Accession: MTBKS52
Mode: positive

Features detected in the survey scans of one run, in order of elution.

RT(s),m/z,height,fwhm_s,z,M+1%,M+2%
1010,450.402,1.5e1,3,-,-,-
1011,574.528,5.3e1,9,-,-,-
1011,537.520,3.4e1,22,-,-,-
1011,525.514,2.9e1,3,-,-,-
1011,561.511,2.7e1,9,-,-,-
1011,763.519,2.1e1,3,-,-,-
1011,513.510,1.8e1,7,-,-,-
1011,357.267,1.7e1,8,-,-,-
1011,229.145,1.2e1,4,-,-,-
1011,507.453,2.5e1,4,-,-,-
1011,487.364,2.4e1,5,-,-,-
1011,535.506,2.2e1,6,-,-,-
1011,679.678,2.1e1,9,-,-,-
1011,136.018,1.5e1,14,-,-,-
1012,645.606,3.0e1,5,-,-,-
1012,575.402,2.5e1,4,-,-,-
1012,685.630,1.4e1,6,-,-,-
1012,217.097,1.2e1,4,-,-,-
1012,703.693,1.0e1,3,-,-,-
1012,522.506,4.8e1,4,1,46,-
1012,688.668,4.0e1,5,-,-,-
1012,704.684,2.4e1,10,-,-,-
1012,443.326,2.1e1,4,-,-,-
1012,480.443,1.4e1,4,-,-,-
1013,630.592,6.8e1,39,-,-,-
1013,157.083,6.4e1,24,-,-,-
1013,650.657,5.0e1,9,-,-,-
1013,628.575,4.0e1,7,-,-,-
1013,566.877,3.5e1,4,-,-,-
1013,469.925,3.3e1,16,-,-,-
1013,663.663,2.9e1,6,-,-,-
1013,399.302,2.3e1,4,-,-,-
1013,186.150,1.8e1,7,-,-,-
1013,712.667,1.7e1,4,-,-,-
1013,644.612,5.1e1,8,-,-,-
1013,512.507,3.9e1,6,-,-,-
1013,586.528,3.7e1,8,-,-,-
1013,520.481,3.1e1,3,-,-,-
1014,562.531,6.0e1,16,-,-,-
1014,624.628,5.5e1,7,-,-,-
1014,591.558,4.5e1,7,-,-,-
1014,600.549,3.8e1,10,-,-,-
1014,686.658,3.6e1,6,-,-,-
1014,496.478,3.2e1,5,-,-,-
1014,338.337,2.0e1,5,-,-,-
1014,449.350,1.7e1,4,-,-,-
1014,124.084,1.2e1,7,-,-,-
1014,524.515,5.9e1,9,-,-,-
1014,542.124,3.2e1,6,-,-,-
1014,631.586,2.9e1,5,-,-,-
1014,682.627,2.4e1,4,-,-,-
1014,691.644,2.0e1,4,-,-,-
1014,500.511,2.0e1,3,-,-,-
1014,429.238,1.3e1,5,-,-,-
1014,438.404,1.2e1,3,-,-,-
1015,560.513,5.4e1,9,-,-,-
1015,607.596,5.3e1,6,-,-,-
1015,597.601,4.2e1,14,-,-,-
1015,688.660,3.5e1,7,-,-,-
1015,543.125,3.0e1,3,-,-,-
1015,484.483,2.3e1,7,-,-,-
1015,443.334,2.3e1,4,-,-,-
1015,626.645,2.0e1,5,-,-,-
1015,519.453,1.5e1,6,-,-,-
1015,574.537,5.2e1,6,-,-,-
1015,609.611,4.6e1,8,-,-,-
1015,652.664,4.1e1,3,-,-,-
1015,597.614,3.5e1,5,-,-,-
1015,550.177,3.4e1,3,-,-,-
1015,507.463,2.6e1,5,-,-,-
1015,492.450,2.0e1,6,-,-,-
1015,657.599,1.8e1,6,-,-,-
1015,470.469,1.5e1,3,-,-,-
1015,552.158,1.1e1,4,-,-,-
1016,672.630,4.2e1,3,-,-,-
1016,690.671,4.1e1,5,-,-,-
1016,579.383,2.4e1,4,-,-,-
1016,703.679,1.8e1,4,-,-,-
1016,576.541,6.6e1,10,-,-,-
1016,596.599,6.5e1,7,-,-,-
1016,534.497,5.5e1,5,-,-,-
1016,642.598,3.5e1,3,-,-,-
1016,634.871,3.2e1,10,-,-,-
1016,625.639,3.1e1,5,-,-,-
1016,525.521,2.8e1,4,-,-,-
1016,734.769,2.2e1,6,-,-,-
1016,102.073,1.1e1,3,-,-,-
1016,731.721,9.1e0,4,-,-,-
1017,644.614,5.4e1,2,-,-,-
1017,702.855,3.6e1,8,-,-,-
1017,639.666,2.7e1,4,-,-,-
1017,401.944,2.2e1,6,-,-,-
1017,541.552,2.6e1,11,-,-,-
1017,718.709,2.2e1,5,-,-,-
1017,313.235,1.5e1,9,-,-,-
1018,524.508,5.2e1,5,-,-,-
1018,617.574,3.3e1,5,-,-,-
1018,498.492,3.1e1,5,-,-,-
1018,143.065,2.7e1,13,-,-,-
1018,689.672,2.1e1,4,-,-,-
1018,471.334,1.7e1,3,-,-,-
1018,485.372,1.6e1,5,-,-,-
1018,649.647,4.0e1,11,-,-,-
1018,533.461,2.0e1,6,-,-,-
1018,447.905,1.6e1,4,-,-,-
1019,691.692,2.8e1,8,-,-,-
1019,651.856,1.2e1,3,-,-,-
1019,362.922,5.3e1,6,-,-,-
1019,603.551,3.6e1,4,-,-,-
1019,505.442,1.4e1,4,-,-,-
1020,547.486,3.4e1,3,-,-,-
1020,656.592,2.9e1,5,-,-,-
1020,694.689,2.6e1,2,-,-,-
1020,341.261,3.0e1,8,-,-,-
1020,720.759,1.3e1,5,-,-,-
1021,518.463,2.5e1,5,-,-,-
1021,541.542,2.5e1,5,-,-,-
1021,617.452,1.3e1,3,-,-,-
1021,589.545,2.9e1,7,-,-,-
1021,686.437,2.3e1,5,-,-,-
1021,136.020,1.7e1,5,-,-,-
1021,282.280,1.2e1,3,-,-,-
1022,638.639,6.6e1,2,-,-,-
1022,698.653,4.5e1,7,-,-,-
1022,697.656,4.4e1,5,-,-,-
1022,569.572,4.1e1,7,-,-,-
1022,700.683,3.5e1,6,-,-,-
1022,303.302,3.4e1,3,-,-,-
1022,601.540,2.9e1,4,-,-,-
1022,454.443,1.9e1,4,-,-,-
1022,488.396,1.9e1,6,-,-,-
1022,540.545,6.0e1,18,-,-,-
1022,664.669,5.0e1,8,-,-,-
1022,651.648,3.7e1,6,-,-,-
1022,555.568,3.2e1,8,-,-,-
1022,975.534,2.4e1,7,-,-,-
1022,129.989,2.2e1,3,-,-,-
1022,391.295,2.0e1,4,-,-,-
1023,494.460,3.0e1,7,-,-,-
1023,615.556,2.8e1,9,-,-,-
1023,680.716,2.8e1,5,-,-,-
1023,915.445,2.2e1,6,-,-,-
1023,693.689,2.2e1,5,-,-,-
1023,1002.476,1.6e1,4,-,-,-
1023,921.422,1.5e1,3,-,-,-
1023,327.254,1.3e1,3,-,-,-
1023,567.565,5.1e1,6,-,-,-
1023,572.508,3.6e1,8,-,-,-
1023,653.621,2.4e1,6,-,-,-
1023,667.676,2.4e1,4,-,-,-
1023,561.504,2.3e1,5,-,-,-
1023,1067.576,1.7e1,4,-,-,-
1023,497.497,1.6e1,3,-,-,-
1023,731.681,1.2e1,7,-,-,-
1024,658.621,6.2e1,19,1,42,-
1024,593.587,6.2e1,5,-,-,-
1024,581.579,6.1e1,6,-,-,-
1024,607.594,5.5e1,5,-,-,-
1024,649.637,4.9e1,7,-,-,-
1024,531.404,4.1e1,6,-,-,-
1024,537.519,3.8e1,10,-,-,-
1024,470.466,2.0e1,3,-,-,-
1024,701.649,1.8e1,5,-,-,-
1024,105.958,1.5e1,4,-,-,-
1024,635.631,5.8e1,17,-,-,-
1024,548.507,5.5e1,4,-,-,-
1024,581.570,5.5e1,10,-,-,-
1024,652.649,5.5e1,6,-,-,-
1024,510.497,5.1e1,21,-,-,-
1024,399.309,3.3e1,5,-,-,-
1024,702.669,3.3e1,3,-,-,-
1024,411.345,3.0e1,8,-,-,-
1024,802.776,2.6e1,5,-,-,-
1024,712.658,2.6e1,9,-,-,-
1024,587.524,2.1e1,5,-,-,-
1024,495.463,1.8e1,9,-,-,-
1025,680.682,4.1e1,5,-,-,-
1025,411.339,4.1e1,4,-,-,-
1025,539.533,4.1e1,5,-,-,-
1025,443.322,3.5e1,11,-,-,-
1025,673.644,3.0e1,3,-,-,-
1025,598.496,2.4e1,5,-,-,-
1025,146.981,4.7e1,10,-,-,-
1025,498.497,4.2e1,7,-,-,-
1025,665.669,3.6e1,11,-,-,-
1025,511.492,2.6e1,7,-,-,-
1026,526.530,6.3e1,26,1,48,-
1026,508.486,4.8e1,9,-,-,-
1026,657.605,2.7e1,10,-,-,-
1026,639.661,2.4e1,6,-,-,-
1026,522.499,6.6e1,15,-,-,-
1026,566.886,6.5e1,15,-,-,-
1026,628.571,4.9e1,12,-,-,-
1026,855.443,1.5e1,4,-,-,-
1027,546.501,5.8e1,5,-,-,-
1027,674.661,5.6e1,4,-,-,-
1027,508.478,5.5e1,5,-,-,-
1027,597.611,4.9e1,10,-,-,-
1027,506.475,3.7e1,5,-,-,-
1027,613.531,2.7e1,5,-,-,-
1027,560.509,5.8e1,9,-,-,-
1027,634.877,4.5e1,3,-,-,-
1027,577.550,4.2e1,5,-,-,-
1027,129.987,3.5e1,24,-,-,-
1027,659.614,3.4e1,5,-,-,-
1027,541.548,3.3e1,7,-,-,-
1027,668.613,2.8e1,3,-,-,-
1028,688.673,5.3e1,11,-,-,-
1028,532.471,4.0e1,5,-,-,-
1028,680.701,3.0e1,3,-,-,-
1028,605.901,2.5e1,11,-,-,-
1028,537.910,2.5e1,9,-,-,-
1028,773.232,2.2e1,3,-,-,-
1028,663.446,2.2e1,4,-,-,-
1028,1001.505,1.5e1,4,-,-,-
1028,642.586,5.1e1,8,-,-,-
1028,528.540,3.2e1,5,-,-,-
1028,870.782,2.7e1,8,-,-,-
1028,468.454,2.3e1,6,-,-,-
1028,748.746,1.3e1,4,-,-,-
1029,591.554,6.0e1,10,-,-,-
1029,656.603,4.7e1,5,-,-,-
1029,645.611,3.8e1,8,-,-,-
1029,663.666,3.7e1,4,-,-,-
1029,516.450,2.3e1,3,-,-,-
1029,478.439,2.0e1,5,-,-,-
1029,763.187,1.5e1,6,-,-,-
1029,796.748,1.1e1,5,-,-,-
1029,619.598,6.0e1,15,-,-,-
1029,399.305,4.1e1,5,-,-,-
1029,698.660,3.4e1,8,-,-,-
1029,730.701,2.5e1,5,-,-,-
1029,689.682,2.0e1,14,-,-,-
1029,327.248,1.2e1,4,-,-,-
1030,614.551,6.1e1,17,-,-,-
1030,649.645,5.7e1,6,-,-,-
1030,579.561,5.7e1,6,-,-,-
1030,637.632,4.9e1,6,-,-,-
1030,553.546,4.7e1,4,-,-,-
1030,611.610,4.3e1,4,-,-,-
1030,469.918,3.8e1,12,-,-,-
1030,685.640,2.3e1,5,-,-,-
1030,107.967,1.9e1,6,-,-,-
1030,243.943,1.9e1,6,-,-,-
1030,556.489,1.7e1,6,-,-,-
1030,242.925,1.1e1,6,-,-,-
1030,664.664,6.7e1,13,-,-,-
1030,566.883,6.5e1,3,-,-,-
1030,702.853,6.0e1,4,-,-,-
1030,628.577,5.5e1,13,-,-,-
1030,549.523,3.8e1,5,-,-,-
1030,954.610,2.5e1,6,-,-,-
1030,490.438,2.1e1,3,-,-,-
1030,742.732,1.5e1,4,-,-,-
1031,607.592,6.7e1,2,-,-,-
1031,510.497,5.6e1,4,-,-,-
1031,575.409,4.9e1,10,-,-,-
1031,665.656,4.1e1,4,-,-,-
1031,506.463,3.6e1,7,-,-,-
1031,687.655,2.5e1,8,-,-,-
1031,504.447,2.5e1,8,-,-,-
1031,326.877,2.1e1,7,-,-,-
1031,470.455,1.8e1,4,-,-,-
1031,557.459,1.8e1,5,-,-,-
1031,456.443,1.7e1,6,-,-,-
1031,787.825,1.5e1,5,-,-,-
1031,625.532,1.3e1,6,-,-,-
1031,593.576,6.3e1,4,-,-,-
1031,623.619,6.0e1,16,-,-,-
1031,591.562,5.6e1,9,-,-,-
1031,508.486,5.4e1,4,-,-,-
1031,406.324,4.3e1,3,-,-,-
1031,498.492,3.7e1,4,-,-,-
1031,657.595,3.0e1,8,-,-,-
1031,691.684,2.9e1,5,-,-,-
1031,447.898,2.5e1,8,-,-,-
1031,974.807,2.3e1,8,-,-,-
1032,574.530,6.7e1,13,-,-,-
1032,644.606,6.4e1,3,-,-,-
1032,579.566,5.5e1,5,-,-,-
1032,838.822,3.5e1,3,-,-,-
1032,483.480,2.2e1,4,-,-,-
1032,563.527,4.6e1,24,-,-,-
1032,704.683,4.5e1,4,-,-,-
1032,441.307,4.3e1,5,-,-,-
1032,573.516,2.5e1,6,-,-,-
1032,773.810,1.8e1,5,-,-,-
1033,534.497,6.6e1,13,-,-,-
1033,413.270,5.2e1,12,-,-,-
1033,546.495,5.0e1,20,-,-,-
1033,581.582,4.9e1,4,-,-,-
1033,157.083,4.7e1,21,-,-,-
1033,532.489,4.3e1,5,-,-,-
1033,625.645,3.4e1,6,-,-,-
1033,675.668,3.2e1,6,-,-,-
1033,759.211,3.0e1,6,-,-,-
1033,712.672,2.8e1,8,-,-,-
1033,102.090,1.9e1,9,-,-,-
1033,621.605,6.0e1,4,-,-,-
1033,690.685,5.8e1,5,-,-,-
1033,427.309,2.1e1,4,-,-,-
1034,540.546,6.3e1,4,-,-,-
1034,676.668,6.2e1,9,1,54,-
1034,617.565,5.0e1,4,-,-,-
1034,567.562,5.0e1,5,-,-,-
1034,631.593,4.1e1,10,-,-,-
1034,611.623,3.8e1,4,-,-,-
1034,393.299,3.3e1,6,-,-,-
1034,700.660,3.1e1,5,-,-,-
1034,701.679,2.2e1,5,-,-,-
1034,728.694,2.1e1,5,-,-,-
1034,740.712,1.8e1,5,-,-,-
1035,688.664,6.5e1,7,-,-,-
1035,595.592,5.5e1,5,-,-,-
1035,496.481,5.1e1,18,-,-,-
1035,666.668,5.1e1,6,-,-,-
1035,443.331,4.6e1,5,-,-,-
1035,753.411,4.5e1,6,-,-,-
1035,1084.760,3.9e1,7,-,-,-
1035,680.707,3.6e1,4,-,-,-
1035,535.502,3.2e1,6,-,-,-
1035,561.524,2.6e1,3,-,-,-
1035,653.658,2.5e1,3,-,-,-
1035,103.956,2.3e1,11,-,-,-
1035,938.771,1.7e1,4,-,-,-
1035,481.442,1.7e1,5,-,-,-
1035,1083.771,5.3e1,7,1,61,-
1035,593.573,5.3e1,4,-,-,-
1035,498.501,4.8e1,7,-,-,-
1035,469.916,4.1e1,3,-,-,-
1036,680.476,6.7e1,6,-,-,-
1036,565.550,5.2e1,29,-,-,-
1036,532.478,4.6e1,10,1,53,-
1036,643.598,3.0e1,4,-,-,-
1036,468.442,2.4e1,6,-,-,-
1036,778.526,1.9e1,8,-,-,-
1036,577.542,4.4e1,4,-,-,-
1036,512.524,4.2e1,3,-,-,-
1036,645.601,3.6e1,5,-,-,-
1036,569.581,3.4e1,5,-,-,-
1036,587.527,3.2e1,7,-,-,-
1037,399.320,4.7e1,4,-,-,-
1037,567.572,4.5e1,3,-,-,-
1037,146.979,3.6e1,5,-,-,-
1037,716.703,3.4e1,12,-,-,-
1037,143.068,2.1e1,13,-,-,-
1037,774.245,1.4e1,3,-,-,-
1037,510.502,5.0e1,5,-,-,-
1037,734.785,3.6e1,5,-,-,-
1037,615.548,3.5e1,9,-,-,-
1037,547.489,2.8e1,6,-,-,-
1037,666.819,2.7e1,7,-,-,-
1037,698.649,2.5e1,6,-,-,-
1038,692.702,4.3e1,8,-,-,-
1038,754.424,2.7e1,4,-,-,-
1038,532.380,1.9e1,4,-,-,-
1038,652.656,5.6e1,3,-,-,-
1038,672.634,5.5e1,24,-,-,-
1038,575.404,4.0e1,5,-,-,-
1038,549.504,3.7e1,4,-,-,-
1038,671.626,2.5e1,6,-,-,-
1038,537.908,2.4e1,3,-,-,-
1038,945.857,1.5e1,3,-,-,-
1039,522.494,6.7e1,2,-,-,-
1039,688.673,5.6e1,10,-,-,-
1039,633.606,4.9e1,5,-,-,-
1039,651.656,4.2e1,11,-,-,-
1039,506.459,4.1e1,4,-,-,-
1039,706.697,3.2e1,8,-,-,-
1039,802.783,3.2e1,9,-,-,-
1039,556.581,2.8e1,5,-,-,-
1039,355.281,2.7e1,7,-,-,-
1039,542.557,2.6e1,4,-,-,-
1039,553.552,5.2e1,8,-,-,-
1039,649.643,4.9e1,4,-,-,-
1039,572.506,4.3e1,7,-,-,-
1039,906.802,3.4e1,5,-,-,-
1039,441.300,2.9e1,4,-,-,-
1039,601.545,2.7e1,4,-,-,-
1039,732.734,2.3e1,4,-,-,-
1039,102.091,1.4e1,5,-,-,-
1040,512.520,5.1e1,6,-,-,-
1040,690.674,4.2e1,4,-,-,-
1040,656.592,4.2e1,5,-,-,-
1040,528.535,2.4e1,4,-,-,-
1040,559.496,2.3e1,8,-,-,-
1040,571.598,1.9e1,5,-,-,-
1040,528.433,1.3e1,9,-,-,-
1040,702.858,5.8e1,10,-,-,-
1040,627.567,2.0e1,4,-,-,-
1040,385.287,1.9e1,5,-,-,-
1040,493.453,1.6e1,5,-,-,-
1041,567.561,5.3e1,5,-,-,-
1041,512.509,5.1e1,4,1,43,-
1041,581.572,4.8e1,6,-,-,-
1041,584.600,3.0e1,5,-,-,-
1041,673.879,2.6e1,10,-,-,-
1041,587.538,2.4e1,4,-,-,-
1041,644.610,6.5e1,6,-,-,-
1041,674.650,6.3e1,22,-,-,-
